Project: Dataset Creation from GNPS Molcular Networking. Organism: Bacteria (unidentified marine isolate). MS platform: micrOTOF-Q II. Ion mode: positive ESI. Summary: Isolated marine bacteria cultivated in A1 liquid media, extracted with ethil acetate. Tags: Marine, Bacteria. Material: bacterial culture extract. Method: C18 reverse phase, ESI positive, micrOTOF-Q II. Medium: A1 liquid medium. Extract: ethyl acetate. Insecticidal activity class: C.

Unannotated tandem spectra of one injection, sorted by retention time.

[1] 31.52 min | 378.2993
            MZ    Rel. Int. %
-----------------------------
       99.0902              4
      105.0291              4
      107.0837              4
      108.0453            100
      109.0961              5
      116.0482              5
      123.1281              4
      126.0538             43
      132.0437              4
      135.1157              4
      147.1125              4
      156.1278              4
      159.1324              3
      168.1025              4
      306.1669              4
      326.2513              3
      332.2108              4
      343.2791              4
      363.3177              9
      364.1915              4
      376.2706              7
      378.3022             54

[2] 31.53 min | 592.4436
            MZ    Rel. Int. %
-----------------------------
       95.0796             36
      175.1371             50
      291.2170             95
      297.2706             96
      301.2032             53
      308.2360             48
      319.2126            100
      337.2288             36
      377.2493             74
      395.2729             41
      403.3617             40
      407.2923             70
      410.3342             35
      413.3369             40
      426.3304             54
      453.3097             36
      465.3236             44
      482.3662             79
      573.4003             53
      575.4377             54
      576.4247             38
      590.4278             59

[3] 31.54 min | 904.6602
            MZ    Rel. Int. %
-----------------------------
      130.0373             15
      141.1174             15
      227.1982             16
      255.2279             18
      261.2217             16
      271.0575             15
      271.2191             18
      280.1805             14
      297.2784            100
      298.2779             79
      299.2802             18
      302.1582             18
      307.2934             15
      388.2565             14
      393.2904             16
      411.3545             18
      423.2961             14
      459.2603             15
      523.4001             17
      640.4622             14
      660.5461             22
      889.7402             16

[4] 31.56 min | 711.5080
            MZ    Rel. Int. %
-----------------------------
      117.0903             15
      133.0840             38
      265.1643             15
      295.6888             15
      309.1903              8
      313.3103             29
      319.7600              9
      341.7744             23
      342.2745             14
      353.2222              8
      357.3370             27
      363.7878             13
      364.2902              8
      397.2484              8
      551.4461              9
      590.8566             16
      591.3574             13
      702.9865             39
      703.4892             41
      703.9911             18
      708.5238              8
      711.5065            100

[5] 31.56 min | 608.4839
            MZ    Rel. Int. %
-----------------------------
      115.0727              3
      309.2779            100
      310.2805             22
      591.4416             11
      592.4513              4
      606.4415             12

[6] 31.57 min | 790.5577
            MZ    Rel. Int. %
-----------------------------
       95.0803             21
       98.0976             10
      109.0952             10
      117.0975             19
      133.0859             34
      265.1594             10
      309.1905             15
      339.3275             24
      341.3282             14
      353.2133             18
      383.3514             15
      395.3422             10
      398.8090             17
      399.3244             11
      413.3819             15
      441.2623             13
      465.3277              9
      605.5489             46
      657.3825             10
      782.0340             39
      782.5627             22
      790.5613            100

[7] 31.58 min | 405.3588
            MZ    Rel. Int. %
-----------------------------
       91.0479             22
       98.0670             19
       99.0519             15
      109.0931             16
      111.0058             39
      270.0220             18
      275.0713             12
      281.2484             19
      283.0201             13
      283.2632            100
      284.1213             12
      284.2490             22
      292.0132             13
      299.2594             33
      305.2794             12
      342.3257             16
      372.1305             15
      373.3018             18
      375.2691             24
      387.3205             51
      403.1188             32
      403.2740             31

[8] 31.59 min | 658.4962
            MZ    Rel. Int. %
-----------------------------
      101.0632             29
      117.0879            100
      291.2226             76
      301.2624             20
      315.3024             18
      349.2560             55
      369.1906             27
      387.2086             33
      407.3019             64
      409.3352             17
      443.2816             38
      459.2764             41
      465.3442             53
      469.3410             29
      624.5036             33
      625.4426             39
      639.4979             29
      640.5228             17
      641.4915             20
      642.4910             38
      643.4966             30
      656.5280             94

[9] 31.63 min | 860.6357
            MZ    Rel. Int. %
-----------------------------
       98.0919              8
      102.0477              8
      115.0722             15
      133.0798              8
      177.1102              9
      271.1421              7
      297.2794             99
      298.2852            100
      299.2841             14
      300.2792              7
      301.6866              9
      342.3130              8
      357.7766             10
      427.1532              7
      471.0904             20
      492.2200              7
      596.3851              9
      639.5010              8
      652.4369              8
      699.9492              7
      817.5065              8
      845.6373              7

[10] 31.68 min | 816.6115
            MZ    Rel. Int. %
-----------------------------
      270.7109              6
      297.2820            100
      298.2821             68
      299.2922             10
      387.2837              3
      407.2965              3
      430.3647              5
      443.2993              3
      512.4113              3
      530.3385              3
      574.8482              3
      799.5866             10
      799.7598              3
      800.5847             19
      801.5615              6
      816.6055             60

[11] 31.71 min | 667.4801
            MZ    Rel. Int. %
-----------------------------
      101.0586             15
      117.0878              8
      133.0858             23
      265.1624              6
      283.2639             80
      284.2649             18
      309.2689              5
      311.2928            100
      312.2955             20
      313.3100             20
      341.3456              5
      341.7755              8
      353.2154              6
      357.3350             15
      397.2419              5
      546.8402              6
      658.9554             15
      659.4655             11
      659.9612              6
      664.6185              7
      665.6222              7
      667.4793             23

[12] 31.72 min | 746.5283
            MZ    Rel. Int. %
-----------------------------
       97.1011             11
      111.1192             10
      117.0894              9
      133.0832             24
      295.6884             18
      309.1931             16
      329.3098              9
      339.3220             17
      340.3296             12
      341.3357             19
      355.2866             10
      377.3033             11
      383.3565             13
      397.2443             16
      399.3775             11
      612.8865              9
      738.0204             32
      738.5099             42
      739.0169             22
      740.4666             11
      744.5753             38
      746.5243            100

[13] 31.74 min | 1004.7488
            MZ    Rel. Int. %
-----------------------------
      101.0579              2
      111.0378              2
      115.0697              5
      117.0864              1
      131.1614              2
      157.1194              3
      273.2169              3
      283.2626              2
      311.3045              1
      371.7670              2
      377.2003              1
      389.3071              2
      453.2459              2
      523.3530              2
      557.4261              1
      668.9589              2
      755.4933              1
      987.7135              1
      988.7140              2
      989.7198              1
     1002.7430              1
     1004.7426            100

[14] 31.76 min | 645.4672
            MZ    Rel. Int. %
-----------------------------
      101.0566            100
      102.0605              7
      117.0985              8
      133.0843             19
      265.1664             11
      309.1939             15
      313.3096             41
      314.3158              9
      327.2035             12
      341.7745             14
      353.2090             12
      357.3345             22
      371.2337              9
      397.2362             14
      459.2818              9
      547.3183              7
      625.4873             10
      628.4386              7
      636.9482              7
      642.5324              9
      643.4714             10
      645.4696             19

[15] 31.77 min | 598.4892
            MZ    Rel. Int. %
-----------------------------
      117.0849              5
      133.0838              8
      134.0805              4
      299.2944             28
      300.2936              6
      309.1852              8
      309.2874              3
      327.2011              7
      343.3189             15
      344.3145              4
      371.2307             35
      372.2454              4
      415.2457              9
      472.3185              5
      530.3417              5
      579.4923              9
      581.4614            100
      582.4625             36
      583.4553              7
      596.4132              4
      596.5969              5
      598.4850             50

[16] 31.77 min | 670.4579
            MZ    Rel. Int. %
-----------------------------
      133.0881              7
      283.2623             37
      284.2652              7
      311.2933             40
      312.2973             10
      313.3069              9
      357.3355              4
      659.4651              4
      667.9833              7
      668.6169            100

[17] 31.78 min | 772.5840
            MZ    Rel. Int. %
-----------------------------
      130.0435              3
      297.2815            100
      298.2854             27
      299.2835              6
      309.1909              4
      349.2523              4
      755.5450             15
      756.5537             12
      765.8384             13
      772.5764             82

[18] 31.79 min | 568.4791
            MZ    Rel. Int. %
-----------------------------
      117.0890              4
      296.3186              7
      297.2871              4
      298.3470              9
      301.2729            100
      302.2721             15
      315.2851              4
      319.2880              4
      320.2783              3
      359.3141             22
      360.3099              3
      371.2231             14
      377.3286              6
      417.3445              3
      425.3316              5
      493.3950              3
      548.4196              4
      551.4468             25
      552.4474             15
      553.4241              5
      566.4218              4
      566.6175             59

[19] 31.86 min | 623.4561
            MZ    Rel. Int. %
-----------------------------
      101.0557            100
      102.1236             28
      111.1135             28
      133.0883             89
      265.1564             56
      298.1711             32
      302.1950             33
      307.1701             30
      313.3107             41
      333.2731             28
      344.7596             33
      350.3061             42
      353.2210             66
      364.2812             35
      397.2421             38
      421.2425             34
      508.4227             33
      530.3182             40
      591.3512             48
      608.3824             38
      621.4121             83
      623.4579             28

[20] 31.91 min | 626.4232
            MZ    Rel. Int. %
-----------------------------
      117.0895             35
      133.0844            100
      255.1341             33
      274.1690             47
      309.1957             72
      311.2596             43
      313.3091             71
      328.2030             37
      333.2066             33
      342.2703             93
      353.2160             68
      354.2317             37
      357.3294             76
      358.3582             58
      366.2679             33
      435.2140             37
      515.3522             32
      607.4827             32
      613.3592             35
      615.4074             38
      617.3857             40
      623.4393             44

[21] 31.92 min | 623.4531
            MZ    Rel. Int. %
-----------------------------
      101.0571             36
      117.0892             30
      133.0837            100
      265.1611             28
      283.1757             38
      309.1896             40
      311.2448             26
      313.3136             78
      314.3111             28
      327.2188             30
      333.1846             30
      353.2228             53
      357.3338             72
      358.3440             27
      377.2206             37
      397.2467             33
      415.2578             40
      421.2386             26
      441.2641             74
      529.3157             26
      615.4369             27
      623.4556             37

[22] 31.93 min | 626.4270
            MZ    Rel. Int. %
-----------------------------
      133.0855             49
      254.1471             33
      269.2906             27
      274.1728             29
      309.1891             37
      313.3101            100
      333.1855             56
      353.2122             36
      355.0626             37
      357.3313             68
      371.1066             33
      371.2249             32
      373.0882             30
      377.2199             27
      397.2437             34
      441.2672             37
      494.3123             31
      494.7914             31
      503.3111             25
      611.4971             35
      614.9204             34
      623.4352             38

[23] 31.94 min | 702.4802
            MZ    Rel. Int. %
-----------------------------
       97.0984             20
      125.1255             25
      133.0818             70
      274.1711             21
      287.1838             25
      309.1964             29
      339.3184             72
      340.3264             35
      353.2130             24
      383.3465             20
      397.2482             28
      482.3615             23
      503.2996             54
      568.8569             31
      613.5535             22
      665.4904             29
      683.5209             41
      684.5444             22
      685.5261             29
      694.4810             37
      696.4575             33
      700.5610            100

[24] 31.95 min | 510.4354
            MZ    Rel. Int. %
-----------------------------
       87.0422              9
      101.0607             13
      133.0899             28
      257.2424             15
      283.1685             52
      299.2939             30
      301.2704             50
      302.2677             13
      327.2031              9
      403.3382             27
      449.3782             11
      463.2283              9
      471.0967             42
      491.4230             23
      493.4045            100
      494.4129             41
      495.3739             12
      507.1549              9
      508.2455             10
      508.4048             40
      508.5863             27
      510.4412            100

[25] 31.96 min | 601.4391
            MZ    Rel. Int. %
-----------------------------
      101.0586             29
      117.0934             24
      133.0855             88
      309.1934             38
      313.3079            100
      314.3082             24
      327.2045             22
      341.7751             15
      353.2239             45
      357.3390             48
      358.3413             14
      371.2320             17
      377.2160             14
      397.2465             23
      421.2356             15
      441.2775             14
      459.2749             16
      472.2889             14
      485.3133             16
      585.4378             17
      591.3593             19
      599.4494             17

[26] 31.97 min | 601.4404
            MZ    Rel. Int. %
-----------------------------
      101.0570             22
      117.0915             41
      133.0867            100
      177.1128             21
      265.1635             52
      283.1756             14
      309.1927             38
      313.3105            100
      327.2036             19
      353.2155             54
      357.3350             44
      397.2418             39
      415.2526             15
      419.3684             15
      441.2598             17
      472.2808             33
      480.8119             15
      485.3048             19
      503.3113             14
      591.3581             20
      592.9249             21
      599.4457             16

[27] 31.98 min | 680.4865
            MZ    Rel. Int. %
-----------------------------
       95.0795             45
      109.1056             52
      111.1135             45
      117.0929             33
      133.0854            100
      265.1689             44
      295.6893             51
      297.2771             40
      309.1914             47
      327.2081             43
      339.3244             88
      340.3301             34
      353.2218             35
      376.8016             54
      383.3517             73
      397.2458             43
      429.0811             82
      546.8344             40
      671.9820             77
      672.4737             73
      672.9701             34
      678.4844             56

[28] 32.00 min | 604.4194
            MZ    Rel. Int. %
-----------------------------
       97.0941             14
      117.0934             23
      133.0860            100
      265.1674             28
      283.1762             20
      300.2256             17
      309.1914             39
      313.3102             69
      314.3122             28
      322.2432             16
      327.2054             19
      333.1880             33
      353.2136             19
      357.3374             64
      358.3515             19
      377.2182             31
      397.2489             25
      463.4030             14
      472.7888             14
      569.3158             17
      601.4562             16
      604.4161             20

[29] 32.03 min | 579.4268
            MZ    Rel. Int. %
-----------------------------
      117.0883             29
      131.0712             11
      133.0851            100
      265.1659             31
      309.1936             24
      311.2027             10
      311.7498             12
      313.3102             93
      314.3120             20
      327.2036             16
      353.2210             31
      357.3320             40
      358.3261             16
      377.2196             10
      397.2423             28
      419.3676             10
      441.2798             11
      450.2744             13
      463.3995             17
      547.3265             19
      577.4365             12
      579.4223             21

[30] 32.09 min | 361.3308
            MZ    Rel. Int. %
-----------------------------
       96.0411              5
       99.0755              5
      108.0433            100
      113.1552              7
      117.0881              7
      120.0783              6
      126.0578             17
      149.0685              6
      150.0753              6
      172.1039              8
      192.2173              5
      274.1199              4
      318.1917              7
      324.3331              6
      329.0369              3
      330.2414              4
      344.2759              5
      345.3517              3
      359.2944             11

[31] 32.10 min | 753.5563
            MZ    Rel. Int. %
-----------------------------
      101.0580             36
      108.0402             37
      115.0746             47
      117.0872            100
      270.2012             23
      270.7116             23
      291.2218             67
      291.7132             29
      311.2744             26
      328.7563             45
      349.2526             47
      350.7536             25
      369.3680             22
      407.2992             57
      465.3391             34
      467.3361             28
      523.3737             28
      572.4203             21
      735.6154             39
      750.4961             24
      751.5634             26
      753.5457             69

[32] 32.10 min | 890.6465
            MZ    Rel. Int. %
-----------------------------
      103.0333            100
      133.0853             49
      134.0904             62
      299.0529             44
      327.7694             54
      364.3050             52
      371.0865             45
      385.7531             57
      395.2903             49
      399.3968             50
      401.2105             49
      456.3023             49
      531.5701             45
      704.4963             45
      728.4052             45
      737.5405             49
      747.2881             51
      749.2821             48
      773.5717             51
      830.6295             49
      877.5461             46
      888.6677             58

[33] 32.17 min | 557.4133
            MZ    Rel. Int. %
-----------------------------
       97.0971             11
      111.1155             12
      117.0891             33
      133.0855            100
      265.1603             29
      283.1740             19
      309.1916             41
      313.3077             78
      314.3148             13
      327.2055             25
      353.2173             36
      357.3367             41
      371.2311             19
      397.2412             29
      428.2638             17
      428.7631             12
      441.2635             15
      459.2784             11
      503.3158             21
      547.3318             32
      554.5469             16
      555.5493             11

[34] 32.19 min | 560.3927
            MZ    Rel. Int. %
-----------------------------
       89.0550             11
      117.0907             25
      131.0670             14
      133.0849            100
      283.1714             22
      309.1948             18
      311.2402             10
      313.3118             30
      314.3195             12
      327.2016             14
      333.1908             10
      353.2174             26
      357.3332             31
      377.2057             20
      397.2435             21
      419.3628             13
      428.7504             11
      441.2574             16
      525.2725             11
      544.3835             13
      547.3276             20
      548.3362             10

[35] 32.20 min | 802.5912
            MZ    Rel. Int. %
-----------------------------
      101.0580             34
      102.0561              4
      103.0397             17
      104.0437              4
      117.0889              3
      291.7403              2
      313.2523              3
      314.2373              3
      314.3195              3
      323.2302              3
      350.7597              3
      357.3386              3
      358.3243              3
      391.2631              7
      408.2751              4
      411.2130              3
      429.2784              3
      589.3905              3
      640.5239              4
      785.5804              4
      786.5753             12
      802.5904            100

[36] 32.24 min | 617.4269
            MZ    Rel. Int. %
-----------------------------
       95.0805             97
       97.0975             41
      111.1170             42
      133.0869            100
      254.1501             26
      276.1561             43
      277.2914             27
      283.1661             45
      309.1890             67
      327.1948             33
      339.3244             80
      353.2166             30
      371.2462             28
      383.3550             40
      384.3546             34
      393.2174             30
      397.2532             66
      441.2771             30
      453.3447             31
      472.7983             26
      608.3834             30
      613.3436             32

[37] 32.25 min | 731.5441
            MZ    Rel. Int. %
-----------------------------
      101.0587             23
      117.0881            100
      270.7063             22
      291.2177             66
      292.2153             27
      297.2766             46
      298.2913             18
      299.7247             16
      311.2969             49
      325.2181             19
      328.7489             16
      349.2536             85
      407.3069             47
      424.3298             19
      465.3452             25
      523.3699             16
      711.5475             28
      715.5460             45
      716.5275             20
      728.5538             70
      729.5708             56
      731.5349             32

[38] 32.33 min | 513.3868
            MZ    Rel. Int. %
-----------------------------
       97.0991             13
      117.0864             14
      133.0870            100
      177.1113             21
      265.1685             18
      283.1716             25
      309.1978             30
      313.3079             36
      327.2039             30
      333.1820             11
      353.2231             27
      357.3375             18
      384.2347             13
      397.2415             17
      419.3700             18
      459.2804             25
      471.0986             17
      473.1030             20
      485.2968             16
      503.3098             30
      504.3122             13
      513.3928             21

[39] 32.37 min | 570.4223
            MZ    Rel. Int. %
-----------------------------
       95.0813             38
       97.0955             47
      109.1008             60
      111.1177             44
      117.0919             53
      125.1299             27
      133.0861            100
      265.1697             33
      283.1783             27
      309.1914             53
      327.2007             42
      329.3048             50
      339.3229             66
      353.2145             52
      371.2240             39
      383.3560             31
      397.2444             23
      415.2517             23
      428.2612             46
      503.2989             30
      547.3356             35
      551.4517             24

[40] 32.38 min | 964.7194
            MZ    Rel. Int. %
-----------------------------
      111.1155              2
      115.0675              1
      117.0870              4
      131.0681              2
      133.0834             11
      134.0997              1
      136.1176              1
      313.3126              2
      357.3214              1
      358.3354              2
      617.3718              1
      723.4213              1
      947.6752              4
      948.6956             12
      949.6866              8
      950.6733              1
      951.8183              1
      957.9683              1
      960.1123              1
      960.4515              1
      960.7289              1
      964.7138            100

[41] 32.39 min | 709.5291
            MZ    Rel. Int. %
-----------------------------
      115.0752             38
      117.0875             79
      271.2066             44
      273.1846             34
      281.2025             29
      291.2171             95
      292.2209             28
      311.3491             25
      313.3201             25
      349.2563            100
      350.2742             25
      407.3178             59
      408.2916             82
      429.2715             23
      465.3401             67
      472.3336             27
      482.3558             25
      487.3152             28
      523.3907             34
      707.1217             22
      707.5186             34
      709.5334             82

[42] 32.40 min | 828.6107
            MZ    Rel. Int. %
-----------------------------
      111.0226             72
      120.0739             75
      121.0894             67
      227.2060             62
      271.2145             78
      277.7645             62
      295.3043             62
      308.2427             64
      327.2153             68
      353.8189             70
      356.3584             99
      375.8212             67
      399.2993             74
      403.2261             71
      427.4029             70
      439.1079             62
      689.5069             70
      795.5369             88
      811.5648            100
      812.5425             68
      813.5950             96
      815.5750             99

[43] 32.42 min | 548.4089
            MZ    Rel. Int. %
-----------------------------
       95.0814             11
       97.0999             12
      117.0892              8
      133.0860             35
      265.1682              9
      277.2844              9
      296.3330             14
      297.2760              8
      298.3450            100
      299.3483             20
      309.1909              8
      339.3261             12
      353.2178             12
      354.2178              6
      383.3456             10
      397.2378              9
      406.2483              8
      415.2466              9
      441.2753              6
      503.3024             16
      529.3566              8
      546.4938             10

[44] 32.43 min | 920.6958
            MZ    Rel. Int. %
-----------------------------
      107.0827             36
      111.1052             47
      116.0755             34
      307.2822             50
      311.2633             34
      314.2986             37
      315.3116             34
      325.3347             36
      347.8857             32
      349.2490             33
      356.7320             39
      357.3568             35
      359.0432             35
      417.3763             50
      486.3030             45
      509.3767             38
      540.1113             36
      586.3177             41
      875.1644             39
      885.6249             39
      905.6538             86
      906.6654            100

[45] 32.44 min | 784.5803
            MZ    Rel. Int. %
-----------------------------
      103.0375             10
      133.0862              4
      253.1548              2
      283.2636              3
      308.3656              2
      309.2848              5
      311.2923              3
      337.2568              2
      339.3276              2
      341.3293              3
      342.8310              3
      400.2252              3
      431.3883              2
      471.2853              5
      517.2967              2
      677.5792              2
      702.3588              3
      766.2475              2
      767.5618              4
      769.6232              3
      771.5708              3
      784.5767            100

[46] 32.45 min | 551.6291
            MZ    Rel. Int. %
-----------------------------
      133.0876              2
      296.3337              3
      297.2798              6
      298.3468             25
      299.3494              6
      548.6006              2
      549.6202              3
      551.6319            100

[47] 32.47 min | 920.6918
            MZ    Rel. Int. %
-----------------------------
       89.0576              8
       97.1017              9
      125.1147              9
      133.0886              7
      134.0889              9
      177.1073              9
      309.1924             13
      314.3282             11
      320.7499             12
      353.2150             11
      357.3337             14
      445.1185              8
      455.4166              9
      491.5462             10
      680.4482              8
      885.0055             11
      896.9535              8
      903.6415              8
      904.6914             18
      904.8724              8
      905.6670            100
      906.6480             37

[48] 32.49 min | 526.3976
            MZ    Rel. Int. %
-----------------------------
       95.0896             10
       97.0970             24
      109.0982             11
      111.1209             26
      117.0951             15
      133.0863             45
      265.1618             12
      285.2755             34
      309.1894             16
      327.2034             60
      339.3256             13
      340.3194              9
      384.2279             19
      415.2701             11
      459.2805             16
      460.3002             13
      503.3053             15
      507.4242             33
      508.4422             12
      509.4454             11
      523.5981            100
      524.5934             45

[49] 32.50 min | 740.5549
            MZ    Rel. Int. %
-----------------------------
       95.0875              4
      103.0379             12
      262.2491              8
      306.7240              4
      309.2712             17
      339.3095              4
      377.2503              6
      383.3615              6
      397.3712              6
      411.3628              4
      427.3833              6
      473.2514              6
      493.3555              4
      562.5152             11
      722.4506              5
      723.5087             14
      724.5519             14
      725.5827              8
      737.5276              4
      738.5493              9
      739.0281              5
      740.5510            100

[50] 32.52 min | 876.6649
            MZ    Rel. Int. %
-----------------------------
       90.0557              8
      103.0447              8
      133.0852              9
      306.8125              8
      314.3066             22
      357.3361              8
      358.3350             11
      372.2497             11
      462.8827              9
      464.3559              7
      471.1028             41
      473.0872              8
      526.8569              8
      531.3346              9
      636.4223              7
      782.9965              8
      859.6376             11
      860.6398            100
      861.6475             90
      862.6398             26
      862.9401             10
      876.6566             39

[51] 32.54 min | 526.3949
            MZ    Rel. Int. %
-----------------------------
       97.0965             22
      109.0993             16
      111.1156             28
      117.0889             16
      133.0856             66
      265.1691             15
      283.1714             28
      285.2770             84
      286.2836             25
      309.1978             19
      327.2019             55
      329.3127             18
      353.2216             21
      383.3524             20
      391.3400             15
      459.2847             16
      503.3033             28
      507.4290             29
      509.4151             14
      523.5988            100
      524.4430             22
      524.6016             47

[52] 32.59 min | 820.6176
            MZ    Rel. Int. %
-----------------------------
      108.0854              3
      120.0529              2
      133.0902              3
      147.0756              3
      277.2127              6
      278.2198              4
      283.2743              3
      297.1672              3
      306.7089              3
      313.8091              3
      319.2059              3
      341.3463              3
      351.8369              3
      389.3362              5
      662.6370              3
      691.4594             12
      692.4603             10
      693.4689              6
      694.4608              3
      803.5812             14
      804.5952             18
      820.6119            100

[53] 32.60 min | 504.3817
            MZ    Rel. Int. %
-----------------------------
       97.0899             36
      111.1068             43
      117.0799             31
      130.1569             65
      133.0850             87
      180.1335             35
      265.1202             38
      267.1747             34
      287.2326             34
      305.1070             38
      309.1840             67
      309.3149             37
      328.1851             33
      337.2155             31
      339.3117             56
      378.3130             42
      416.2959             43
      459.2631             36
      485.3156             51
      485.4737             65
      488.4313             39
      502.4438            100

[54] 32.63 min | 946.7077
            MZ    Rel. Int. %
-----------------------------
       95.0755             14
      109.1002             22
      110.0991             32
      111.1171             30
      115.0770             25
      133.0850             35
      277.1899             14
      279.3012             13
      327.1919             16
      339.3115             23
      340.3166             15
      441.3223             18
      486.2885             26
      549.5179             16
      632.1234             15
      680.4022             18
      733.6169             14
      780.5820             14
      930.6927             64
      931.6824            100
      931.8815             19
      932.7020             35

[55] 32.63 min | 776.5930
            MZ    Rel. Int. %
-----------------------------
      119.0894              1
      121.0615              4
      133.0916              1
      147.0811              1
      255.2260              1
      259.2017              1
      261.2183              1
      262.2155              1
      277.2166              2
      309.1989              1
      341.3309              2
      353.2332              1
      389.3321              2
      397.2526              1
      535.3086              2
      647.4375              9
      648.4438              5
      649.4501              2
      759.5576             12
      760.5584              8
      761.5645              4
      776.5867            100

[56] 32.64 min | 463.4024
            MZ    Rel. Int. %
-----------------------------
       95.0756             48
       97.0968             59
      102.0844             50
      119.0803             58
      297.0347             47
      297.2788             94
      298.2420             52
      299.2361             59
      327.2140             44
      327.2979             53
      329.2960             58
      367.3455             48
      368.3316             50
      387.3260             44
      392.2312             78
      409.3885             67
      420.3105             59
      427.3394             61
      428.3357             47
      430.3800             56
      448.4018             48
      461.3579            100

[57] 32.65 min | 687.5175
            MZ    Rel. Int. %
-----------------------------
      117.0910             13
      125.0948             11
      299.0600             15
      355.0686             35
      356.0704             22
      357.0705             27
      359.0346             28
      360.0236             19
      421.2975             27
      429.0877             82
      430.0872            100
      431.0858             89
      432.0868             31
      433.0807             10
      461.3243             33
      462.3314             11
      617.4022             33
      635.4145             75
      636.4224             19
      653.4238             23
      684.2014             12
      685.2035             44

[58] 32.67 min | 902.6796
            MZ    Rel. Int. %
-----------------------------
       95.0805             20
      110.1223             24
      111.0973             20
      283.1888             16
      289.2306             15
      301.2767             20
      340.3378             28
      353.2169             17
      373.2564             21
      381.7946             17
      384.3439             17
      434.8500             23
      443.3445             16
      534.4649             18
      551.4368             22
      556.3908             19
      572.3456             19
      637.3688             18
      733.5372             23
      748.8610             18
      887.6429            100
      888.6624             36

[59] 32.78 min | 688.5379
            MZ    Rel. Int. %
-----------------------------
      121.0616              4
      133.0848              3
      321.2344              2
      357.0654              2
      389.3434              2
      407.2961              2
      421.2943              3
      429.0844              3
      430.0894              4
      431.0911              5
      447.2581              7
      448.2630              3
      461.3219              2
      559.3817             41
      560.3896             16
      561.3911              3
      635.4136              4
      671.5067             28
      672.5103             12
      673.5182              3
      686.1988              5
      688.5337            100

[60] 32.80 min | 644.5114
            MZ    Rel. Int. %
-----------------------------
      121.0633              6
      321.2344              3
      403.2356             21
      404.2357              5
      515.3563            100
      516.3597             31
      517.3615              5
      627.4819             31
      628.4854             13
      644.5104             95

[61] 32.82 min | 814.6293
            MZ    Rel. Int. %
-----------------------------
       95.0761              1
       97.0962              1
      109.1028              1
      117.0880              1
      133.0873              4
      309.1945              3
      331.2134              1
      339.3151              2
      353.2180              2
      383.3436              3
      384.3615              2
      397.2355              3
      452.3539              1
      503.3038              1
      547.3312              3
      753.5641              2
      797.5895             16
      798.6028             30
      799.6006              6
      800.5883              2
      808.0876              2
      814.6232            100

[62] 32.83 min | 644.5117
            MZ    Rel. Int. %
-----------------------------
      121.0629              9
      321.2463              4
      389.3404              3
      403.2310             27
      404.2328              4
      515.3571            100
      516.3596             36
      517.3712              4
      627.4836             33
      628.4813             15
      644.5096             93

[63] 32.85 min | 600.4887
            MZ    Rel. Int. %
-----------------------------
      121.0637              5
      277.2175              3
      359.2069             54
      360.2058             11
      471.3299            100
      472.3329             36
      473.3431              6
      583.4555             16
      584.4549              5
      600.4802             36
